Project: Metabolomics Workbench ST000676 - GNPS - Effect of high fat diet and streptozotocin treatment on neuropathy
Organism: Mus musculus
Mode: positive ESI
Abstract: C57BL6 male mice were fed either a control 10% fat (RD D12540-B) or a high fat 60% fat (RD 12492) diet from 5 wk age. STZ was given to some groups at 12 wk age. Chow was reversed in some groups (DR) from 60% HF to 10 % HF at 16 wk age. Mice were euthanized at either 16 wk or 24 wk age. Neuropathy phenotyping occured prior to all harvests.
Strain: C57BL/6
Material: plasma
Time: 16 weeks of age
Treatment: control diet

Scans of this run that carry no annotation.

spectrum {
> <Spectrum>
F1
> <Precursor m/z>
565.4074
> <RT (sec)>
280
| m/z | rel_int |
| :--- | :--- |
| 129.054 | 10 |
| 175.018 | 5 |
| 223.052 | 33 |
| 243.168 | 6 |
| 267.269 | 5 |
| 271.205 | 16 |
| 279.100 | 4 |
| 279.122 | 7 |
| 335.178 | 12 |
| 397.053 | 5 |
| 397.074 | 7 |
| 413.323 | 76 |
| 413.348 | 11 |
| 431.330 | 57 |
| 431.352 | 14 |
| 431.367 | 12 |
| 453.115 | 33 |
| 453.153 | 13 |
| 509.184 | 100 |
| 547.400 | 29 |
| 565.409 | 37 |
}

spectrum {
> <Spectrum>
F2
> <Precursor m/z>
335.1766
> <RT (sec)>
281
| m/z | rel_int |
| :--- | :--- |
| 57.076 | 2 |
| 145.098 | 2 |
| 149.024 | 6 |
| 157.093 | 2 |
| 159.080 | 2 |
| 193.038 | 3 |
| 213.128 | 2 |
| 213.148 | 2 |
| 215.140 | 8 |
| 223.057 | 8 |
| 231.173 | 2 |
| 239.073 | 2 |
| 243.173 | 13 |
| 256.960 | 3 |
| 271.207 | 27 |
| 277.141 | 4 |
| 279.114 | 11 |
| 281.121 | 4 |
| 283.140 | 5 |
| 283.147 | 3 |
| 317.260 | 1 |
| 335.176 | 100 |
}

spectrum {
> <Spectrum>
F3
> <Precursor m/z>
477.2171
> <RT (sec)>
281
| m/z | rel_int |
| :--- | :--- |
| 215.141 | 11 |
| 223.051 | 15 |
| 271.205 | 19 |
| 279.115 | 29 |
| 305.033 | 15 |
| 335.176 | 54 |
| 361.096 | 39 |
| 417.158 | 100 |
| 477.221 | 7 |
}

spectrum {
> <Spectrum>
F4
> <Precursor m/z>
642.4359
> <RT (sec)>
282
| m/z | rel_int |
| :--- | :--- |
| 119.084 | 11 |
| 385.294 | 5 |
| 505.350 | 8 |
| 512.193 | 9 |
| 513.197 | 10 |
| 569.261 | 11 |
| 625.320 | 100 |
| 625.404 | 57 |
| 642.434 | 30 |
}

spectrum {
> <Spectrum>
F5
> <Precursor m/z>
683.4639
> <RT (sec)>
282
| m/z | rel_int |
| :--- | :--- |
| 510.187 | 6 |
| 511.190 | 9 |
| 566.250 | 5 |
| 567.253 | 11 |
| 621.307 | 4 |
| 622.312 | 18 |
| 623.316 | 100 |
| 683.470 | 8 |
}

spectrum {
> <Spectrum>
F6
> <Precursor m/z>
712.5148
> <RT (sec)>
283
| m/z | rel_int |
| :--- | :--- |
| 88.080 | 5 |
| 88.112 | 42 |
| 88.125 | 12 |
| 89.117 | 17 |
| 90.090 | 5 |
| 184.070 | 5 |
| 335.179 | 8 |
| 565.238 | 10 |
| 621.283 | 8 |
| 621.318 | 57 |
| 623.290 | 8 |
| 638.357 | 11 |
| 643.320 | 17 |
| 644.265 | 6 |
| 644.291 | 44 |
| 646.282 | 17 |
| 652.143 | 39 |
| 671.407 | 6 |
| 671.449 | 8 |
| 694.354 | 68 |
| 695.527 | 11 |
| 712.513 | 100 |
}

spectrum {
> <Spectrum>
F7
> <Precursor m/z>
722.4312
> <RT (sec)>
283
| m/z | rel_int |
| :--- | :--- |
| 102.128 | 24 |
| 509.184 | 10 |
| 565.247 | 8 |
| 621.309 | 100 |
| 722.424 | 66 |
}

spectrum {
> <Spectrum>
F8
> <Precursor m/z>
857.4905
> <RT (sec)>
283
| m/z | rel_int |
| :--- | :--- |
| 219.174 | 3 |
| 275.088 | 6 |
| 318.094 | 4 |
| 361.093 | 4 |
| 579.260 | 9 |
| 621.314 | 3 |
| 643.261 | 3 |
| 643.292 | 8 |
| 762.526 | 4 |
| 797.430 | 69 |
| 857.490 | 100 |
}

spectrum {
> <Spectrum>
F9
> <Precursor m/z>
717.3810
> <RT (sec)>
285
| m/z | rel_int |
| :--- | :--- |
| 97.076 | 24 |
| 184.073 | 19 |
| 223.053 | 1 |
| 616.156 | 3 |
| 616.187 | 2 |
| 621.306 | 4 |
| 621.339 | 2 |
| 622.290 | 1 |
| 622.317 | 7 |
| 622.336 | 4 |
| 639.337 | 2 |
| 643.299 | 1 |
| 659.277 | 1 |
| 717.378 | 100 |
}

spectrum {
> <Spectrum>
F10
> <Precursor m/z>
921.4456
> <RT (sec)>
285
| m/z | rel_int |
| :--- | :--- |
| 301.139 | 16 |
| 643.291 | 100 |
| 921.440 | 69 |
}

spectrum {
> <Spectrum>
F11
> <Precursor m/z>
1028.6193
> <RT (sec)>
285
| m/z | rel_int |
| :--- | :--- |
| 565.245 | 7 |
| 621.310 | 100 |
| 638.335 | 43 |
| 1028.607 | 21 |
}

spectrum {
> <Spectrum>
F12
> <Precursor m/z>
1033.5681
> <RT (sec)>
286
| m/z | rel_int |
| :--- | :--- |
| 413.263 | 43 |
| 643.292 | 60 |
| 1033.571 | 100 |
}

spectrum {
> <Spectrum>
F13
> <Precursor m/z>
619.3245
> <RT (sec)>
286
| m/z | rel_int |
| :--- | :--- |
| 104.105 | 16 |
| 334.246 | 9 |
| 352.240 | 10 |
| 353.249 | 38 |
| 560.156 | 24 |
| 565.266 | 24 |
| 601.447 | 100 |
| 601.486 | 75 |
| 619.319 | 76 |
}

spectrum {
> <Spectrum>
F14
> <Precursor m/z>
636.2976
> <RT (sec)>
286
| m/z | rel_int |
| :--- | :--- |
| 223.046 | 5 |
| 268.233 | 5 |
| 335.243 | 4 |
| 337.157 | 6 |
| 349.243 | 4 |
| 353.258 | 9 |
| 509.189 | 11 |
| 565.247 | 38 |
| 577.460 | 6 |
| 601.458 | 39 |
| 601.488 | 12 |
| 617.517 | 10 |
| 618.455 | 6 |
| 619.279 | 33 |
| 619.309 | 11 |
| 619.389 | 6 |
| 619.480 | 100 |
| 621.303 | 17 |
| 621.329 | 14 |
}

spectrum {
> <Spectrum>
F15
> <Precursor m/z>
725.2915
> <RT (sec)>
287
| m/z | rel_int |
| :--- | :--- |
| 623.313 | 4 |
| 624.323 | 7 |
| 643.294 | 100 |
| 684.243 | 5 |
| 725.295 | 55 |
}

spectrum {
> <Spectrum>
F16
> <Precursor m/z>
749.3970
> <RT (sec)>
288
| m/z | rel_int |
| :--- | :--- |
| 87.056 | 5 |
| 128.952 | 2 |
| 129.102 | 33 |
| 129.139 | 5 |
| 184.071 | 3 |
| 621.299 | 6 |
| 622.311 | 4 |
| 643.294 | 45 |
| 708.235 | 10 |
| 749.407 | 100 |
}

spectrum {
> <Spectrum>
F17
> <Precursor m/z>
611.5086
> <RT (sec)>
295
| m/z | rel_int |
| :--- | :--- |
| 147.118 | 1 |
| 185.133 | 1 |
| 211.132 | 1 |
| 247.173 | 1 |
| 253.192 | 1 |
| 254.193 | 1 |
| 269.188 | 1 |
| 271.209 | 5 |
| 282.046 | 1 |
| 297.260 | 1 |
| 307.249 | 1 |
| 325.255 | 4 |
| 335.231 | 3 |
| 335.248 | 4 |
| 353.249 | 14 |
| 355.071 | 1 |
| 356.072 | 2 |
| 371.257 | 9 |
| 432.393 | 2 |
| 513.474 | 2 |
| 593.433 | 2 |
| 611.502 | 100 |
}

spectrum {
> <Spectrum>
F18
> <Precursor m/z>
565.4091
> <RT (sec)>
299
| m/z | rel_int |
| :--- | :--- |
| 102.128 | 4 |
| 129.054 | 9 |
| 147.066 | 6 |
| 223.056 | 4 |
| 279.109 | 7 |
| 335.177 | 8 |
| 413.326 | 100 |
| 431.335 | 53 |
| 453.129 | 6 |
| 479.176 | 6 |
| 509.184 | 43 |
| 524.378 | 12 |
| 547.391 | 12 |
| 565.406 | 78 |
}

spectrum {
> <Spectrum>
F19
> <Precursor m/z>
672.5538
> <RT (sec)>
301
| m/z | rel_int |
| :--- | :--- |
| 253.195 | 3 |
| 271.214 | 1 |
| 307.241 | 2 |
| 325.255 | 2 |
| 335.234 | 3 |
| 353.247 | 12 |
| 371.258 | 16 |
| 389.268 | 18 |
| 396.293 | 1 |
| 414.308 | 4 |
| 432.310 | 14 |
| 637.524 | 1 |
| 637.566 | 1 |
| 655.526 | 3 |
| 672.553 | 100 |
}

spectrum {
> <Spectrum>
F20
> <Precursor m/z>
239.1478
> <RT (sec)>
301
| m/z | rel_int |
| :--- | :--- |
| 59.051 | 8 |
| 77.038 | 16 |
| 84.079 | 13 |
| 105.032 | 31 |
| 105.043 | 10 |
| 127.048 | 8 |
| 154.096 | 6 |
| 155.049 | 12 |
| 163.074 | 100 |
| 197.081 | 7 |
| 197.100 | 26 |
| 222.156 | 29 |
}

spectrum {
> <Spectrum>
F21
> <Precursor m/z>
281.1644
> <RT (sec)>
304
| m/z | rel_int |
| :--- | :--- |
| 121.027 | 5 |
| 149.022 | 61 |
| 150.025 | 86 |
| 151.028 | 100 |
| 205.086 | 4 |
| 206.087 | 8 |
| 207.091 | 21 |
| 281.165 | 29 |
}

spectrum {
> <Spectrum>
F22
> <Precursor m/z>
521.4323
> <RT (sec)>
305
| m/z | rel_int |
| :--- | :--- |
| 59.062 | 17 |
| 88.110 | 13 |
| 89.115 | 4 |
| 102.128 | 2 |
| 184.076 | 3 |
| 391.271 | 5 |
| 392.202 | 2 |
| 427.342 | 2 |
| 485.421 | 3 |
| 503.338 | 4 |
| 503.433 | 4 |
| 504.316 | 9 |
| 521.433 | 100 |
}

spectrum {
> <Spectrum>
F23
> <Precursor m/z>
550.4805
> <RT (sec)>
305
| m/z | rel_int |
| :--- | :--- |
| 88.113 | 92 |
| 207.030 | 10 |
| 221.081 | 43 |
| 383.366 | 28 |
| 434.322 | 15 |
| 438.189 | 23 |
| 490.258 | 48 |
| 490.281 | 8 |
| 494.240 | 36 |
| 494.266 | 16 |
| 509.208 | 8 |
| 515.345 | 8 |
| 521.101 | 33 |
| 533.390 | 41 |
| 550.482 | 100 |
}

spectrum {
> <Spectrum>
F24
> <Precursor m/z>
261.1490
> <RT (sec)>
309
| m/z | rel_int |
| :--- | :--- |
| 59.061 | 27 |
| 98.976 | 100 |
| 99.977 | 32 |
| 99.985 | 9 |
| 124.086 | 7 |
| 139.999 | 35 |
| 158.991 | 23 |
| 158.998 | 8 |
| 159.030 | 23 |
| 159.991 | 23 |
| 220.065 | 80 |
}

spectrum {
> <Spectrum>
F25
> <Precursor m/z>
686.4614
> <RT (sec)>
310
| m/z | rel_int |
| :--- | :--- |
| 149.022 | 24 |
| 167.032 | 8 |
| 205.084 | 8 |
| 279.158 | 37 |
| 391.284 | 100 |
| 686.461 | 7 |
}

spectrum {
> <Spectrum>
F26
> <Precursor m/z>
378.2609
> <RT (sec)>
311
| m/z | rel_int |
| :--- | :--- |
| 83.087 | 5 |
| 100.111 | 95 |
| 118.919 | 5 |
| 149.019 | 5 |
| 343.232 | 22 |
| 361.203 | 16 |
| 378.265 | 100 |
}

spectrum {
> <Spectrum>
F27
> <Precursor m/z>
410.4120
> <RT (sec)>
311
| m/z | rel_int |
| :--- | :--- |
| 57.071 | 4 |
| 59.063 | 27 |
| 71.086 | 5 |
| 71.091 | 6 |
| 88.110 | 5 |
| 113.129 | 6 |
| 131.078 | 5 |
| 132.142 | 19 |
| 149.023 | 66 |
| 150.027 | 67 |
| 151.023 | 11 |
| 151.031 | 17 |
| 167.034 | 6 |
| 168.034 | 17 |
| 280.168 | 20 |
| 281.166 | 9 |
| 375.282 | 10 |
| 393.295 | 100 |
| 410.407 | 77 |
}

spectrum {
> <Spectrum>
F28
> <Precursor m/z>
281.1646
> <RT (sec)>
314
| m/z | rel_int |
| :--- | :--- |
| 149.023 | 55 |
| 150.026 | 64 |
| 151.028 | 100 |
| 206.090 | 7 |
| 207.092 | 16 |
| 281.164 | 27 |
}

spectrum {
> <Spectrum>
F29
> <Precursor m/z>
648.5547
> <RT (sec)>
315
| m/z | rel_int |
| :--- | :--- |
| 337.253 | 14 |
| 355.264 | 81 |
| 373.274 | 92 |
| 391.285 | 100 |
| 613.520 | 5 |
| 631.530 | 14 |
| 648.555 | 54 |
}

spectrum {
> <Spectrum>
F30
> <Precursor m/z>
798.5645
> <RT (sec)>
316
| m/z | rel_int |
| :--- | :--- |
| 149.023 | 10 |
| 167.034 | 4 |
| 184.073 | 7 |
| 279.160 | 5 |
| 391.285 | 67 |
| 615.500 | 4 |
| 780.562 | 11 |
| 798.569 | 100 |
}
